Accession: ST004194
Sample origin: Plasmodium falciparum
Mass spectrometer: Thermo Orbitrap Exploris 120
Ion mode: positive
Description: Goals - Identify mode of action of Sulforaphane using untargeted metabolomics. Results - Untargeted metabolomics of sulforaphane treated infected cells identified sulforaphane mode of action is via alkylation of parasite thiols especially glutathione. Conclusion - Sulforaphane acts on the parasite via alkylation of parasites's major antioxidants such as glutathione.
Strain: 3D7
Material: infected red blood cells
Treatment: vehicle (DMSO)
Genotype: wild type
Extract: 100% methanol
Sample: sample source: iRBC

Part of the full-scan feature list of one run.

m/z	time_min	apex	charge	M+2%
412.797	14.22	4.0e5	-	-
660.209	14.22	2.3e5	-	-
778.245	14.25	5.7e5	-	-
298.814	14.25	4.9e5	-	-
212.852	14.25	2.3e5	-	-
453.364	14.26	9.3e5	-	-
356.255	14.26	2.8e5	-	-
88.076	14.28	1.4e6	-	-
769.152	14.30	2.6e5	-	-
227.168	14.33	3.5e5	-	-
699.256	14.33	2.8e5	-	-
855.867	14.33	2.3e5	-	-
252.049	14.34	2.4e5	-	-
178.144	14.37	5.0e5	-	-
132.115	14.37	3.1e5	-	-
472.322	14.39	1.0e6	-	-
79.719	14.40	9.1e5	-	-
439.221	14.42	4.8e5	1	-
779.793	14.43	3.9e5	-	-
360.241	14.43	3.1e5	-	-
276.832	14.43	2.6e5	-	-
426.209	14.45	5.7e5	-	-
316.786	14.45	5.3e5	-	-
340.272	14.45	4.9e5	-	-
79.831	14.45	3.1e5	-	-
473.324	14.45	2.6e5	-	-
878.568	14.45	2.5e5	-	-
372.752	14.45	2.4e5	-	-
411.189	14.46	1.7e6	-	-
491.801	14.46	6.0e5	-	-
340.248	14.46	4.8e5	-	-
414.744	14.46	4.4e5	-	-
637.357	14.46	3.7e5	-	-
476.744	14.48	4.6e5	-	-
107.090	14.48	4.2e5	-	-
149.128	14.48	3.6e5	-	-
178.873	14.49	1.8e6	-	-
326.049	14.49	8.8e5	-	-
472.823	14.49	6.0e5	-	-
370.754	14.49	5.4e5	-	-
